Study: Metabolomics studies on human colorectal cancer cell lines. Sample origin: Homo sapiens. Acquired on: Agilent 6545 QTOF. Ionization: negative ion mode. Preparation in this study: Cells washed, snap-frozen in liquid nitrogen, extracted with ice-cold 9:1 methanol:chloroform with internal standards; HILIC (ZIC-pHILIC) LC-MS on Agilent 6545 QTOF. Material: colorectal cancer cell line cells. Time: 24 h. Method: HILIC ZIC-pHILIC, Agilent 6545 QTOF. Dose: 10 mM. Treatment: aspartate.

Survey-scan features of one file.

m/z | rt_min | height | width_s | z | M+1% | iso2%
342.024 | 2.09 | 1.2e4 | 10 | - | - | -
417.072 | 2.10 | 1.5e6 | 5 | 1 | 17 | 3
435.082 | 2.10 | 2.6e5 | 8 | 1 | 23 | -
435.104 | 2.10 | 1.6e5 | 6 | - | - | -
234.023 | 2.10 | 1.1e5 | 11 | - | - | -
373.082 | 2.10 | 8.3e4 | 5 | - | - | -
329.092 | 2.10 | 7.8e4 | 6 | - | - | -
326.030 | 2.10 | 6.9e4 | 6 | - | - | -
434.100 | 2.10 | 6.8e4 | 7 | - | - | -
389.076 | 2.10 | 5.4e4 | 5 | 1 | 24 | -
799.132 | 2.10 | 5.4e4 | 5 | - | - | -
373.103 | 2.10 | 4.2e4 | 5 | 1 | 23 | -
190.031 | 2.10 | 3.9e4 | 11 | - | - | -
817.145 | 2.10 | 3.8e4 | 7 | 1 | 55 | -
634.076 | 2.10 | 3.8e4 | 6 | 1 | 47 | -
326.050 | 2.10 | 3.7e4 | 6 | - | - | -
708.094 | 2.10 | 3.6e4 | 5 | 2 | 43 | -
389.099 | 2.10 | 2.8e4 | 5 | - | - | -
717.102 | 2.10 | 2.6e4 | 4 | - | - | -
508.065 | 2.10 | 2.6e4 | 5 | - | - | -
347.103 | 2.10 | 2.0e4 | 7 | - | - | -
451.078 | 2.10 | 2.0e4 | 9 | - | - | -
372.098 | 2.10 | 1.9e4 | 5 | - | - | -
138.020 | 2.10 | 1.9e4 | 6 | - | - | -
726.105 | 2.10 | 1.8e4 | 6 | 1 | 27 | -
599.098 | 2.10 | 1.7e4 | 5 | 1 | 31 | -
1016.133 | 2.10 | 1.6e4 | 5 | 1 | 76 | -
599.152 | 2.10 | 1.5e4 | 5 | 1 | 42 | -
716.605 | 2.10 | 1.5e4 | 5 | - | - | -
617.164 | 2.10 | 1.5e4 | 6 | - | - | -
390.107 | 2.10 | 1.2e4 | 5 | - | - | -
517.568 | 2.10 | 1.1e4 | 5 | - | - | -
547.079 | 2.10 | 1.1e4 | 7 | - | - | -
251.032 | 2.10 | 1.0e4 | 14 | - | - | -
138.033 | 2.10 | 1.0e4 | 5 | - | - | -
483.734 | 2.10 | 9.8e3 | 4 | - | - | -
252.015 | 2.11 | 1.4e5 | 14 | 1 | 21 | 3
252.034 | 2.11 | 7.0e4 | 14 | - | - | -
164.035 | 2.11 | 1.6e4 | 15 | - | - | -
252.998 | 2.12 | 3.0e4 | 16 | - | - | -
268.010 | 2.13 | 1.0e4 | 16 | - | - | -
86.011 | 2.60 | 9.7e3 | 66 | - | - | -
218.993 | 2.74 | 1.1e4 | 42 | - | - | -
131.013 | 2.83 | 1.6e4 | 47 | - | - | -
352.076 | 2.96 | 1.1e4 | 47 | - | - | -
889.599 | 3.10 | 1.3e4 | 3 | - | - | -
904.618 | 3.12 | 1.4e4 | 10 | 1 | 55 | -
906.631 | 3.12 | 1.0e4 | 10 | - | - | -
778.512 | 3.14 | 3.8e4 | 13 | 1 | 49 | -
888.609 | 3.14 | 2.3e4 | 18 | 1 | 58 | 35
474.285 | 3.21 | 2.4e4 | 22 | - | - | -
489.276 | 3.22 | 1.5e4 | 19 | 1 | 34 | 10
865.498 | 3.22 | 1.1e4 | 18 | 1 | 58 | -
911.561 | 3.22 | 1.0e4 | 20 | 1 | 54 | -
885.548 | 3.23 | 8.8e4 | 20 | 1 | 50 | -
887.563 | 3.23 | 5.9e4 | 20 | 1 | 48 | 29
773.533 | 3.23 | 5.4e4 | 21 | 1 | 72 | -
473.304 | 3.23 | 4.1e4 | 20 | - | - | -
465.304 | 3.23 | 1.1e4 | 20 | 1 | 32 | -
863.564 | 3.24 | 1.3e5 | 21 | 1 | 49 | 15
788.543 | 3.24 | 8.0e4 | 28 | 1 | 46 | -
861.548 | 3.24 | 7.6e4 | 20 | 1 | 46 | -
833.518 | 3.24 | 3.6e4 | 21 | 1 | 76 | -
747.516 | 3.24 | 3.4e4 | 30 | - | - | -
883.532 | 3.24 | 2.4e4 | 20 | 1 | 54 | -
807.498 | 3.24 | 1.4e4 | 17 | 1 | 60 | 27
835.533 | 3.25 | 8.7e4 | 22 | 1 | 55 | 18
473.280 | 3.25 | 8.1e4 | 20 | - | - | -
745.498 | 3.25 | 1.7e4 | 20 | - | - | -
859.532 | 3.25 | 1.1e4 | 22 | - | - | -
814.558 | 3.25 | 1.0e4 | 28 | - | - | -
915.595 | 3.26 | 1.5e4 | 17 | - | - | -
732.482 | 3.26 | 1.0e4 | 30 | 1 | 46 | -
760.513 | 3.27 | 5.2e4 | 31 | 1 | 48 | 20
786.528 | 3.27 | 2.7e4 | 26 | 1 | 49 | -
655.420 | 3.28 | 1.7e4 | 17 | 1 | 46 | -
130.992 | 3.30 | 9.8e3 | 65 | - | - | -
339.198 | 3.31 | 2.4e4 | 32 | 1 | 22 | -
473.399 | 3.31 | 1.7e4 | 24 | 1 | 37 | -
253.235 | 3.31 | 1.3e4 | 26 | - | - | -
648.626 | 3.32 | 2.0e4 | 27 | - | - | -
790.538 | 3.33 | 2.1e4 | 45 | 1 | 49 | -
749.530 | 3.33 | 2.0e4 | 39 | - | - | -
720.495 | 3.33 | 1.3e4 | 37 | - | - | -
727.543 | 3.33 | 1.1e4 | 34 | - | - | -
646.613 | 3.34 | 5.7e4 | 25 | 1 | 45 | -
281.267 | 3.34 | 3.8e4 | 28 | - | - | -
722.510 | 3.34 | 2.0e4 | 42 | 1 | 49 | -
563.550 | 3.34 | 1.6e4 | 28 | - | - | -
529.461 | 3.34 | 1.5e4 | 22 | - | - | -
741.583 | 3.34 | 1.1e4 | 26 | - | - | -
699.501 | 3.34 | 1.0e4 | 38 | - | - | -
281.247 | 3.35 | 7.7e4 | 28 | 1 | 21 | -
847.588 | 3.35 | 5.6e4 | 47 | - | - | -
536.506 | 3.35 | 4.8e4 | 26 | 1 | 36 | -
742.536 | 3.35 | 4.3e4 | 46 | - | - | -
746.513 | 3.35 | 4.0e4 | 37 | - | - | -
772.528 | 3.35 | 2.0e4 | 38 | - | - | -
715.567 | 3.35 | 1.6e4 | 28 | - | - | -
659.507 | 3.35 | 1.1e4 | 26 | - | - | -
701.530 | 3.35 | 9.5e3 | 47 | 1 | 40 | -
821.572 | 3.36 | 7.8e4 | 48 | 1 | 29 | -
748.526 | 3.36 | 4.4e4 | 40 | - | - | -
253.216 | 3.36 | 2.8e4 | 26 | 1 | 19 | -
742.567 | 3.36 | 2.5e4 | 10 | - | - | -
807.591 | 3.36 | 2.4e4 | 55 | - | - | -
716.553 | 3.36 | 2.2e4 | 22 | - | - | -
776.549 | 3.36 | 1.3e4 | 43 | - | - | -
750.537 | 3.36 | 1.2e4 | 47 | - | - | -
535.518 | 3.36 | 1.2e4 | 24 | - | - | -
844.573 | 3.36 | 9.9e3 | 44 | 1 | 61 | -
818.554 | 3.37 | 7.3e4 | 47 | 1 | 62 | -
716.520 | 3.37 | 3.6e4 | 51 | 1 | 48 | -
766.533 | 3.37 | 3.3e4 | 52 | - | - | -
744.552 | 3.37 | 2.4e4 | 54 | 1 | 55 | -
325.203 | 3.37 | 1.9e4 | 23 | 1 | 23 | -
726.542 | 3.37 | 1.7e4 | 46 | - | - | -
779.560 | 3.37 | 1.5e4 | 47 | - | - | -
339.223 | 3.37 | 1.3e4 | 36 | 1 | 27 | -
846.585 | 3.39 | 1.1e5 | 47 | - | - | -
714.539 | 3.39 | 1.2e4 | 41 | - | - | -
688.490 | 3.39 | 1.0e4 | 41 | 1 | 44 | 21
538.517 | 3.39 | 9.5e3 | 28 | 1 | 38 | -
820.570 | 3.40 | 1.6e5 | 49 | - | - | -
794.552 | 3.40 | 2.9e4 | 53 | 1 | 41 | -
714.503 | 3.40 | 1.6e4 | 47 | - | - | -
792.540 | 3.41 | 9.2e4 | 51 | - | - | -
806.588 | 3.41 | 4.9e4 | 53 | - | - | -
325.183 | 3.41 | 3.8e4 | 35 | - | - | -
778.556 | 3.41 | 3.2e4 | 56 | - | - | -
848.594 | 3.42 | 2.4e4 | 50 | - | - | -
804.574 | 3.42 | 2.2e4 | 52 | 1 | 48 | -
767.536 | 3.42 | 1.6e4 | 51 | - | - | -
743.542 | 3.43 | 2.1e4 | 48 | - | - | -
832.602 | 3.43 | 2.0e4 | 47 | 1 | 55 | -
700.525 | 3.43 | 1.9e4 | 51 | - | - | -
194.988 | 3.43 | 1.1e4 | 80 | - | - | -
793.542 | 3.44 | 4.1e4 | 52 | - | - | -
283.282 | 3.44 | 1.6e4 | 37 | - | - | -
780.570 | 3.44 | 1.6e4 | 58 | 1 | 49 | 19
297.152 | 3.44 | 1.5e4 | 21 | - | - | -
265.147 | 3.44 | 1.2e4 | 17 | - | - | -
315.136 | 3.44 | 1.1e4 | 24 | 1 | 20 | -
255.232 | 3.45 | 4.8e4 | 30 | 1 | 19 | -
283.263 | 3.45 | 3.5e4 | 33 | - | - | -
255.251 | 3.45 | 2.4e4 | 32 | 1 | 19 | -
311.167 | 3.47 | 6.0e4 | 17 | - | - | -
311.161 | 3.51 | 5.8e4 | 19 | 1 | 20 | -
311.148 | 3.52 | 5.9e4 | 5 | - | - | -
207.138 | 3.52 | 3.2e4 | 19 | 1 | 16 | -
267.179 | 3.52 | 2.2e4 | 21 | - | - | -
873.667 | 3.52 | 9.6e3 | 66 | - | - | -
267.159 | 3.53 | 4.5e4 | 20 | 1 | 19 | -
279.159 | 3.53 | 2.1e4 | 21 | - | - | -
207.155 | 3.53 | 1.5e4 | 18 | 1 | 17 | -
230.986 | 3.56 | 1.2e4 | 154 | - | - | -
279.178 | 3.56 | 1.0e4 | 20 | 1 | 20 | -
295.176 | 3.57 | 4.7e4 | 18 | 1 | 18 | -
193.087 | 3.57 | 1.1e4 | 14 | - | - | -
295.154 | 3.58 | 8.6e4 | 18 | 1 | 19 | -
764.545 | 3.58 | 2.3e4 | 68 | 1 | 43 | -
251.165 | 3.58 | 1.4e4 | 18 | - | - | -
235.169 | 3.59 | 4.0e4 | 18 | 1 | 19 | -
221.154 | 3.59 | 3.0e4 | 20 | 1 | 17 | -
221.172 | 3.59 | 1.6e4 | 19 | 1 | 13 | -
309.169 | 3.61 | 5.8e4 | 18 | 1 | 20 | -
236.104 | 3.61 | 2.2e4 | 18 | - | - | -
235.188 | 3.61 | 2.0e4 | 19 | - | - | -
271.118 | 3.61 | 1.8e4 | 18 | - | - | -
323.148 | 3.61 | 1.8e4 | 30 | - | - | -
220.146 | 3.61 | 1.5e4 | 19 | - | - | -
293.175 | 3.62 | 3.1e5 | 18 | 1 | 18 | -
293.196 | 3.62 | 1.7e5 | 17 | 1 | 17 | -
236.123 | 3.62 | 1.2e4 | 16 | - | - | -
336.326 | 3.62 | 1.0e4 | 39 | - | - | -
309.190 | 3.63 | 3.1e4 | 18 | 1 | 19 | -
763.559 | 3.65 | 3.6e4 | 66 | - | - | -
341.159 | 3.65 | 1.1e4 | 25 | 1 | 27 | -
716.552 | 3.66 | 1.7e4 | 26 | - | - | -
241.143 | 3.66 | 1.4e4 | 14 | 1 | 17 | -
269.138 | 3.70 | 1.7e4 | 21 | 1 | 26 | -
157.123 | 3.84 | 2.1e4 | 18 | 1 | 13 | -
157.138 | 3.84 | 1.2e4 | 15 | - | - | -
311.164 | 3.87 | 2.6e4 | 4 | - | - | -
313.165 | 3.92 | 3.8e4 | 22 | - | - | -
313.186 | 3.92 | 1.9e4 | 24 | 1 | 23 | -
311.169 | 3.94 | 2.1e4 | 6 | - | - | -
311.165 | 3.99 | 2.1e4 | 21 | - | - | -
211.115 | 4.03 | 1.7e4 | 30 | 1 | 14 | -
211.097 | 4.04 | 3.6e4 | 30 | 1 | 13 | -
242.175 | 4.13 | 3.0e4 | 21 | - | - | -
242.194 | 4.13 | 1.4e4 | 21 | 1 | 19 | -
417.096 | 4.27 | 1.8e4 | 34 | - | - | -
359.171 | 4.30 | 1.1e4 | 17 | - | - | -
981.995 | 4.34 | 8.9e5 | 715 | - | - | -
239.139 | 4.34 | 1.3e4 | 79 | - | - | -
341.160 | 4.38 | 3.2e5 | 11 | 1 | 19 | 3
341.181 | 4.38 | 1.6e5 | 11 | 1 | 19 | 4
235.170 | 4.38 | 1.2e5 | 13 | 1 | 18 | 3
297.170 | 4.39 | 1.4e6 | 11 | 1 | 13 | 2
297.200 | 4.39 | 3.8e5 | 5 | - | - | -
298.194 | 4.39 | 9.3e4 | 11 | - | - | -
240.100 | 4.39 | 2.8e4 | 11 | 1 | 16 | -
279.159 | 4.39 | 1.8e4 | 12 | 1 | 18 | -
235.189 | 4.40 | 6.6e4 | 12 | 1 | 17 | -
240.119 | 4.40 | 1.3e4 | 12 | - | - | -
214.144 | 4.51 | 1.8e4 | 5 | 1 | 19 | -
237.124 | 4.54 | 8.5e4 | 5 | 1 | 14 | -
237.143 | 4.54 | 4.0e4 | 5 | 1 | 15 | -
202.108 | 4.54 | 1.2e4 | 3 | - | - | -
61.998 | 4.55 | 1.1e4 | 13 | - | - | -
120.040 | 4.66 | 1.3e4 | 810 | - | - | -
119.036 | 4.77 | 1.8e5 | 1597 | - | - | -
119.050 | 4.77 | 9.2e4 | 1597 | - | - | -
120.901 | 4.80 | 4.7e4 | 103 | - | - | -
118.904 | 4.81 | 1.3e5 | 109 | - | - | -
118.918 | 4.81 | 6.6e4 | 108 | - | - | -
116.907 | 4.84 | 1.4e5 | 110 | - | - | -
116.921 | 4.84 | 6.8e4 | 109 | - | - | -
120.914 | 4.84 | 2.2e4 | 103 | - | - | -
196.028 | 5.43 | 1.4e4 | 34 | 1 | 11 | -
417.096 | 5.71 | 1.6e4 | 11 | - | - | -
252.015 | 5.93 | 1.7e4 | 74 | 1 | 17 | -
435.084 | 6.28 | 2.4e4 | 96 | - | - | -
435.104 | 6.38 | 1.2e4 | 5 | - | - | -
435.105 | 6.65 | 1.1e4 | 25 | 1 | 30 | -
255.232 | 6.68 | 1.0e4 | 72 | - | - | -
283.264 | 6.72 | 1.3e4 | 70 | - | - | -
996.011 | 6.75 | 4.4e4 | 72 | 1 | 24 | -
135.971 | 6.80 | 1.3e4 | 43 | - | - | -
344.978 | 6.91 | 1.0e4 | 531 | - | - | -
416.089 | 6.95 | 1.1e4 | 107 | - | - | -
417.096 | 6.97 | 2.2e4 | 37 | - | - | -
249.975 | 6.98 | 3.2e5 | 396 | - | - | -
444.973 | 7.03 | 9.6e3 | 350 | - | - | -
311.168 | 7.08 | 1.7e4 | 73 | - | - | -
248.974 | 7.12 | 1.2e7 | 678 | - | - | -
325.183 | 7.12 | 1.6e4 | 68 | 1 | 24 | -
394.975 | 7.12 | 1.0e4 | 661 | - | - | -
249.993 | 7.13 | 1.8e5 | 358 | - | - | -
498.953 | 7.13 | 9.8e3 | 43 | - | - | -
198.954 | 7.13 | 9.7e3 | 18 | - | - | -
494.969 | 7.13 | 9.5e3 | 503 | - | - | -
1169.975 | 7.14 | 6.3e4 | 78 | 1 | 23 | -
471.942 | 7.15 | 1.5e4 | 45 | - | - | -
337.905 | 7.16 | 1.0e5 | 15 | 1 | 4 | 43
337.926 | 7.16 | 5.1e4 | 15 | 1 | 5 | 43
560.899 | 7.16 | 2.7e4 | 9 | - | - | -
196.028 | 7.16 | 1.0e4 | 6 | - | - | -
560.874 | 7.17 | 5.2e4 | 18 | 1 | 6 | 44
388.968 | 7.18 | 1.1e4 | 9 | - | - | -
280.983 | 7.18 | 9.7e3 | 227 | - | - | -
297.170 | 7.20 | 2.4e5 | 3 | 1 | 18 | 3
353.049 | 7.20 | 2.1e5 | 5 | 1 | 22 | 5
237.124 | 7.20 | 1.7e5 | 4 | 1 | 13 | -
297.189 | 7.20 | 1.3e5 | 3 | 1 | 17 | -
353.071 | 7.20 | 1.1e5 | 5 | 1 | 19 | -
237.143 | 7.20 | 8.3e4 | 4 | 1 | 12 | -
341.159 | 7.20 | 8.2e4 | 3 | 1 | 22 | -
341.180 | 7.20 | 4.0e4 | 3 | - | - | -
235.170 | 7.20 | 2.8e4 | 3 | 1 | 17 | -
235.189 | 7.20 | 1.3e4 | 3 | - | - | -
190.054 | 7.21 | 8.6e4 | 4 | 1 | 8 | -
121.029 | 7.21 | 5.2e4 | 4 | 1 | 8 | -
190.070 | 7.21 | 4.0e4 | 3 | - | - | -
121.043 | 7.21 | 2.7e4 | 4 | - | - | -
134.047 | 7.21 | 2.6e4 | 4 | - | - | -
371.059 | 7.21 | 2.2e4 | 5 | 1 | 24 | -
186.113 | 7.21 | 1.9e4 | 4 | - | - | -
134.061 | 7.21 | 1.3e4 | 5 | - | - | -
1030.353 | 7.21 | 1.1e4 | 4 | 1 | 56 | 26
371.081 | 7.21 | 1.1e4 | 5 | 1 | 28 | -
176.038 | 7.22 | 9.8e4 | 4 | 1 | 8 | 5
176.054 | 7.22 | 4.6e4 | 4 | 1 | 8 | 34
186.130 | 7.22 | 1.0e4 | 4 | - | - | -
417.096 | 7.59 | 1.8e4 | 8 | 1 | 28 | -
133.991 | 7.71 | 2.0e4 | 19 | - | - | -
177.022 | 7.71 | 1.2e4 | 21 | - | - | -
417.095 | 7.82 | 2.0e4 | 49 | - | - | -
252.015 | 7.96 | 1.6e4 | 218 | - | - | -
435.105 | 8.09 | 1.5e4 | 42 | - | - | -
352.097 | 8.64 | 9.7e3 | 11 | - | - | -
435.105 | 8.79 | 1.5e4 | 8 | 1 | 30 | -
435.106 | 9.00 | 1.5e4 | 7 | - | - | -
417.095 | 9.03 | 2.0e4 | 49 | - | - | -
435.084 | 9.06 | 2.9e4 | 208 | - | - | -
435.106 | 9.20 | 1.4e4 | 19 | - | - | -
88.040 | 9.33 | 1.2e4 | 41 | - | - | -
281.118 | 9.35 | 1.3e4 | 32 | - | - | -
218.103 | 9.37 | 3.1e5 | 31 | 1 | 11 | -
437.237 | 9.38 | 1.5e4 | 19 | - | - | -
218.120 | 9.39 | 1.6e5 | 30 | - | - | -
281.099 | 9.39 | 2.6e4 | 32 | - | - | -
437.214 | 9.42 | 2.9e4 | 22 | 1 | 24 | 6
322.077 | 9.42 | 2.7e4 | 33 | 1 | 18 | -
417.095 | 9.42 | 1.9e4 | 14 | - | - | -
322.098 | 9.42 | 1.4e4 | 34 | - | - | -
211.115 | 9.42 | 1.3e4 | 28 | - | - | -
128.021 | 9.43 | 2.2e4 | 229 | - | - | -
146.082 | 9.43 | 1.2e4 | 32 | - | - | -
219.124 | 9.44 | 1.7e4 | 30 | - | - | -
211.097 | 9.46 | 2.6e4 | 27 | - | - | -
86.000 | 9.47 | 1.8e4 | 509 | - | - | -
82.954 | 9.74 | 1.2e4 | 21 | - | - | -
435.105 | 9.82 | 1.2e4 | 5 | - | - | -
417.096 | 9.83 | 1.9e4 | 27 | - | - | -
130.051 | 9.99 | 1.6e4 | 26 | - | - | -
166.034 | 10.03 | 4.8e4 | 26 | 1 | 6 | -
166.018 | 10.04 | 9.4e4 | 26 | - | - | -
435.107 | 10.10 | 1.2e4 | 3 | - | - | -
181.050 | 10.12 | 1.1e4 | 26 | 1 | 17 | -
227.092 | 10.16 | 1.3e4 | 53 | - | - | -
435.106 | 10.26 | 1.0e4 | 28 | - | - | -
417.096 | 10.40 | 1.8e4 | 91 | - | - | -
352.097 | 10.46 | 9.6e3 | 14 | 1 | 26 | -
435.106 | 10.76 | 9.5e3 | 7 | - | - | -
160.076 | 10.80 | 1.9e4 | 24 | - | - | -
160.061 | 10.83 | 3.8e4 | 25 | 1 | 10 | -
89.024 | 10.96 | 5.9e4 | 26 | 1 | 7 | -
89.036 | 10.97 | 3.1e4 | 25 | - | - | -
164.071 | 10.99 | 1.4e5 | 24 | - | - | -
164.087 | 11.01 | 6.9e4 | 24 | 1 | 11 | -
187.042 | 11.03 | 4.4e4 | 12 | - | - | -
187.058 | 11.03 | 2.3e4 | 14 | - | - | -
351.132 | 11.03 | 1.3e4 | 21 | - | - | -
186.045 | 11.03 | 1.1e4 | 12 | - | - | -
338.036 | 11.03 | 1.0e4 | 26 | - | - | -
165.075 | 11.05 | 1.6e4 | 24 | - | - | -
146.045 | 11.16 | 1.1e4 | 22 | - | - | -
983.999 | 11.34 | 3.0e4 | 1604 | - | - | -
61.989 | 11.49 | 3.5e4 | 305 | - | - | -
61.998 | 11.51 | 2.0e4 | 305 | - | - | -
128.021 | 11.64 | 1.2e4 | 5 | - | - | -
217.082 | 11.69 | 1.2e4 | 21 | - | - | -
136.107 | 11.82 | 3.6e4 | 22 | - | - | -
136.121 | 11.84 | 1.8e4 | 20 | - | - | -
111.020 | 11.84 | 1.2e4 | 26 | - | - | -
130.087 | 11.85 | 1.3e5 | 22 | 1 | 7 | -
130.100 | 11.85 | 6.3e4 | 21 | 1 | 9 | -
150.017 | 11.87 | 1.0e4 | 28 | - | - | -
128.035 | 11.88 | 8.6e5 | 17 | - | - | -
155.010 | 11.88 | 1.2e4 | 26 | - | - | -
128.049 | 11.90 | 3.4e5 | 22 | 1 | 6 | 1
279.059 | 11.90 | 1.9e4 | 18 | - | - | -
129.039 | 11.93 | 4.0e4 | 24 | 1 | 14 | -
417.096 | 11.96 | 1.5e4 | 34 | 1 | 30 | -
302.000 | 12.02 | 2.5e4 | 28 | 1 | 18 | -
302.020 | 12.03 | 1.2e4 | 28 | - | - | -
126.905 | 12.11 | 2.4e4 | 594 | - | - | -
131.009 | 12.11 | 1.1e4 | 24 | - | - | -
126.919 | 12.22 | 1.2e4 | 580 | - | - | -
187.072 | 12.31 | 1.9e4 | 19 | - | - | -
187.090 | 12.35 | 9.7e3 | 17 | - | - | -
417.095 | 12.44 | 1.5e4 | 22 | - | - | -
130.087 | 12.46 | 1.3e5 | 22 | - | - | -
130.100 | 12.47 | 6.6e4 | 22 | 1 | 8 | -
147.064 | 12.49 | 1.5e4 | 22 | - | - | -
116.035 | 12.50 | 3.8e4 | 21 | 1 | 7 | -
146.046 | 12.53 | 6.7e5 | 17 | - | - | -
146.061 | 12.53 | 2.6e5 | 22 | - | - | -
74.035 | 12.54 | 1.5e4 | 20 | - | - | -
98.037 | 12.54 | 1.1e4 | 20 | - | - | -
98.025 | 12.55 | 2.1e4 | 21 | 1 | 9 | -
104.035 | 12.55 | 9.7e3 | 23 | - | - | -
74.025 | 12.56 | 3.2e4 | 21 | 1 | 3 | -
72.046 | 12.56 | 1.0e4 | 20 | - | - | -
147.049 | 12.57 | 2.9e4 | 22 | - | - | -
116.048 | 12.57 | 1.9e4 | 21 | - | - | -
84.045 | 12.57 | 1.4e4 | 20 | - | - | -
320.011 | 12.60 | 1.4e4 | 26 | 1 | 21 | -
128.021 | 12.74 | 1.3e4 | 169 | - | - | -
124.991 | 12.78 | 1.4e4 | 21 | - | - | -
417.096 | 12.82 | 1.5e4 | 30 | - | - | -
322.009 | 12.85 | 1.1e4 | 22 | - | - | -
148.044 | 12.88 | 6.1e4 | 20 | 1 | 7 | 5
148.059 | 12.89 | 2.9e4 | 22 | 1 | 8 | 7
171.066 | 12.99 | 1.2e5 | 20 | 1 | 10 | 2
171.081 | 12.99 | 5.8e4 | 20 | 1 | 10 | -
127.076 | 12.99 | 1.8e4 | 20 | - | - | -
203.082 | 13.01 | 2.9e4 | 26 | 1 | 15 | -
203.100 | 13.03 | 1.4e4 | 26 | 1 | 17 | -
151.026 | 13.23 | 2.0e4 | 22 | - | - | -
157.025 | 13.24 | 1.1e4 | 21 | - | - | -
151.041 | 13.24 | 1.0e4 | 23 | - | - | -
417.095 | 13.76 | 1.3e4 | 16 | - | - | -
149.045 | 13.98 | 1.2e4 | 21 | 1 | 11 | -
116.072 | 14.06 | 9.1e4 | 20 | 1 | 8 | -
122.085 | 14.06 | 2.7e4 | 21 | - | - | -
116.085 | 14.07 | 4.6e4 | 21 | 1 | 8 | -
417.095 | 14.07 | 1.2e4 | 5 | - | - | -
122.099 | 14.08 | 1.4e4 | 21 | - | - | -
114.070 | 14.36 | 3.7e4 | 20 | 1 | 8 | -
114.056 | 14.40 | 7.8e4 | 20 | 1 | 7 | -
287.071 | 14.56 | 1.0e4 | 21 | - | - | -
111.020 | 14.58 | 1.1e4 | 23 | - | - | -
239.022 | 14.59 | 1.4e4 | 24 | - | - | -
239.003 | 14.60 | 2.7e4 | 23 | - | - | -
287.052 | 14.60 | 2.1e4 | 21 | - | - | -
135.044 | 14.61 | 2.5e5 | 21 | 1 | 5 | -
135.030 | 14.62 | 6.8e5 | 16 | 1 | 4 | -
